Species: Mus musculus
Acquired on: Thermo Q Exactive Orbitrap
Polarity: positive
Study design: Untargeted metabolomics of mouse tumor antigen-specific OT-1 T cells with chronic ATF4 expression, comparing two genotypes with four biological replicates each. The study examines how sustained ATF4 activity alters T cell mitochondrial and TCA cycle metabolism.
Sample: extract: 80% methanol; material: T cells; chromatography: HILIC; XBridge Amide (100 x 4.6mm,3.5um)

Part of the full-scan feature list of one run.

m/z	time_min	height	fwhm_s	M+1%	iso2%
89.1073	10.13	2.9e5	54	-	-
118.0819	10.13	7.1e4	35	-	-
118.0611	10.16	2.9e5	15	-	-
132.0967	10.16	2.9e5	18	-	-
161.1282	10.16	1.7e5	22	11	-
368.0281	10.16	1.3e5	17	-	-
352.0541	10.16	1.2e5	27	-	-
147.0892	10.16	7.4e4	12	-	-
252.1437	10.16	6.8e4	20	-	-
384.0018	10.16	5.3e4	15	-	-
206.1019	10.16	3.9e4	17	-	-
401.1754	10.16	1.8e4	12	-	-
173.0919	10.19	3.0e5	12	-	-
104.0817	10.19	1.6e5	13	-	-
271.2011	10.19	1.1e5	20	-	-
84.0440	10.19	1.0e5	8	-	-
422.1051	10.19	1.0e5	12	-	-
176.0916	10.19	6.7e4	285	-	-
298.0964	10.19	6.5e4	17	-	-
245.1855	10.19	5.5e4	12	-	-
659.1367	10.19	5.1e4	17	-	-
96.0555	10.19	3.8e4	279	-	-
146.0866	10.19	3.4e4	12	-	-
190.0972	10.19	3.4e4	93	-	-
166.0802	10.19	2.7e4	10	-	-
212.1390	10.19	2.7e4	13	-	-
188.0915	10.19	2.6e4	75	-	-
406.1308	10.19	2.6e4	10	-	-
294.1543	10.19	2.3e4	34	-	-
187.1438	10.19	2.2e4	17	-	-
215.1025	10.19	2.2e4	30	-	-
138.0547	10.19	2.2e4	68	-	-
102.0661	10.19	1.9e4	15	-	-
156.0765	10.22	5.5e5	17	-	-
214.1264	10.22	6.4e4	15	-	-
278.1229	10.22	6.1e4	18	-	-
675.1095	10.22	5.6e4	20	-	-
189.0867	10.22	4.9e4	23	-	-
174.0873	10.22	4.2e4	12	-	-
385.2183	10.22	2.6e4	8	-	-
132.1147	10.22	2.6e4	15	-	-
148.0527	10.24	3.4e5	18	-	-
308.1053	10.24	1.7e5	18	-	-
236.1390	10.24	2.6e4	46	-	-
170.1285	10.24	2.5e4	20	-	-
161.1105	10.24	2.4e4	25	-	-
180.1129	10.24	2.1e4	18	-	-
102.0549	10.27	5.1e5	8	6	-
148.0664	10.27	4.3e5	18	9	-
637.1552	10.27	3.0e5	15	-	-
148.0393	10.27	1.4e5	17	-	-
179.0483	10.27	1.1e5	15	-	-
96.0443	10.27	5.7e4	280	-	-
195.1127	10.27	5.3e4	326	-	-
77.0213	10.27	5.0e4	17	-	-
172.0966	10.27	4.4e4	138	-	-
132.0542	10.27	3.4e4	17	-	-
130.0444	10.27	3.4e4	17	-	-
393.1723	10.27	3.0e4	34	-	-
140.0816	10.27	2.9e4	142	-	-
231.1336	10.27	2.8e4	40	-	-
155.1540	10.27	2.4e4	20	-	-
174.1314	10.27	2.4e4	15	-	-
175.1310	10.27	2.4e4	83	-	-
90.0451	10.27	2.3e4	18	-	-
140.0705	10.27	2.0e4	15	-	-
213.1231	10.30	5.2e5	23	-	-
149.0574	10.30	2.7e5	20	-	-
132.0970	10.30	2.7e5	17	-	-
653.1293	10.30	1.7e5	15	33	21
90.0585	10.30	8.2e4	8	-	-
72.0444	10.30	7.8e4	18	-	-
120.1018	10.30	7.0e4	40	-	-
137.1071	10.30	4.5e4	221	-	-
366.1432	10.30	3.6e4	12	-	-
111.0916	10.30	3.3e4	115	-	-
499.1072	10.30	3.0e4	22	-	-
90.0647	10.30	3.0e4	13	-	-
157.0799	10.30	2.9e4	15	-	-
143.1177	10.30	2.6e4	68	-	-
85.0840	10.30	2.1e4	13	-	-
148.0682	10.33	1.8e5	22	-	-
148.0491	10.33	9.6e4	10	-	-
148.0737	10.33	8.7e4	12	-	-
171.1126	10.33	5.3e4	49	-	-
111.0552	10.33	4.8e4	289	-	-
204.0087	10.33	4.3e4	18	-	-
201.0156	10.33	3.7e4	35	-	-
172.1329	10.33	3.4e4	101	-	-
253.1291	10.33	3.4e4	25	-	-
148.0320	10.33	3.1e4	12	-	-
245.1127	10.33	3.0e4	40	-	-
170.0421	10.33	2.7e4	12	-	-
117.0658	10.35	2.0e5	25	-	-
308.0720	10.35	1.8e5	18	-	-
236.1488	10.35	1.7e5	52	14	-
311.0897	10.35	1.1e5	18	-	-
203.1135	10.35	9.3e4	20	-	-
231.0972	10.35	8.4e4	20	-	-
114.0913	10.35	7.3e4	22	-	-
183.1125	10.35	7.2e4	290	-	-
308.1142	10.35	7.1e4	17	-	-
375.1978	10.35	6.6e4	17	-	-
90.0583	10.35	6.2e4	7	-	-
332.0682	10.35	5.9e4	20	-	-
191.1024	10.35	4.0e4	35	-	-
515.0812	10.35	3.6e4	23	-	-
288.1950	10.35	3.3e4	62	-	-
175.1187	10.35	3.3e4	49	-	-
272.1501	10.35	2.9e4	95	-	-
193.1333	10.35	2.9e4	62	-	-
180.0764	10.35	2.9e4	63	-	-
196.0966	10.35	2.3e4	13	-	-
166.0531	10.38	2.8e5	18	-	-
616.1760	10.38	1.9e5	17	-	-
308.0757	10.38	1.6e5	15	-	-
617.1700	10.38	8.3e4	15	-	-
148.0718	10.38	7.6e4	17	-	-
62.0602	10.38	7.5e4	182	-	-
147.0842	10.38	7.1e4	213	-	-
638.1581	10.38	6.8e4	17	-	-
336.0869	10.38	6.3e4	13	-	-
565.1924	10.38	5.5e4	13	-	-
152.0471	10.38	5.4e4	52	-	-
279.0929	10.38	4.9e4	449	-	-
233.0586	10.38	4.9e4	15	-	-
203.1023	10.38	4.6e4	18	-	-
112.0756	10.38	3.1e4	8	-	-
205.1180	10.38	2.6e4	47	-	-
639.1526	10.38	2.5e4	10	-	-
342.1803	10.38	2.5e4	98	-	-
243.1700	10.38	2.3e4	13	-	-
125.0425	10.38	2.0e4	30	-	-
148.0652	10.41	3.7e5	20	-	-
173.1283	10.41	3.3e5	34	-	-
258.1211	10.41	8.5e4	13	-	-
295.1132	10.41	8.2e4	17	-	-
230.0784	10.41	6.7e4	17	-	-
148.0366	10.41	5.3e4	17	-	-
148.0436	10.41	5.1e4	13	-	-
172.0795	10.41	4.7e4	20	-	-
167.0814	10.41	4.2e4	57	-	-
128.1069	10.41	3.8e4	103	-	-
174.0760	10.41	2.4e4	40	-	-
299.2327	10.41	2.2e4	15	-	-
220.1328	10.41	2.0e4	13	-	-
84.0444	10.44	4.4e5	18	-	-
132.0967	10.44	2.8e5	13	-	-
118.0822	10.44	7.2e4	29	-	-
186.0161	10.44	5.3e4	18	-	-
362.0830	10.44	3.3e4	19	-	-
102.0549	10.47	5.1e5	12	-	-
86.0600	10.47	3.4e5	20	-	-
87.0440	10.47	2.9e5	18	-	-
151.0962	10.47	6.2e4	282	-	-
137.0706	10.47	4.4e4	117	-	-
130.0449	10.47	3.7e4	10	-	-
172.0600	10.47	3.5e4	17	-	-
188.1391	10.47	3.3e4	127	-	-
64.5264	10.47	3.2e4	20	-	-
187.1439	10.47	3.2e4	51	-	-
184.0730	10.47	3.0e4	8	-	-
188.0915	10.47	2.7e4	52	-	-
60.0446	10.49	5.1e5	79	-	-
128.0706	10.49	3.0e5	160	9	-
192.0240	10.49	1.4e5	17	-	-
198.7106	10.49	1.2e5	27	-	-
207.9980	10.49	1.2e5	10	-	-
258.1239	10.49	1.2e5	24	-	-
132.1207	10.49	7.7e4	17	-	-
184.1078	10.49	7.4e4	71	-	-
169.0969	10.49	6.9e4	295	-	-
145.1083	10.49	6.0e4	19	-	-
223.9719	10.49	4.7e4	20	-	-
355.0509	10.49	4.7e4	15	-	-
587.1745	10.49	4.5e4	19	-	-
259.1073	10.49	4.5e4	20	-	-
339.0766	10.49	4.4e4	20	-	-
226.1546	10.49	4.3e4	105	-	-
104.0744	10.49	4.1e4	7	-	-
427.1442	10.49	3.4e4	7	-	-
110.0600	10.49	3.2e4	267	-	-
77.0710	10.49	2.8e4	42	-	-
187.0301	10.49	2.4e4	15	-	-
185.0320	10.52	3.3e5	15	-	-
167.1177	10.52	1.2e5	315	-	-
768.1194	10.52	9.7e4	17	30	-
215.1176	10.52	7.0e4	100	-	-
244.1286	10.52	3.5e4	12	-	-
111.0916	10.52	2.7e4	46	-	-
236.1391	10.52	2.2e4	13	-	-
405.9837	10.52	2.1e4	8	-	-
222.1231	10.52	1.8e4	12	-	-
132.0969	10.55	2.8e5	32	-	-
193.9824	10.55	1.4e5	15	-	-
100.0756	10.55	1.1e5	138	-	-
169.0580	10.55	1.1e5	17	-	-
88.1120	10.55	1.0e5	293	-	-
191.0399	10.55	4.9e4	12	-	-
134.0709	10.55	2.8e4	74	-	-
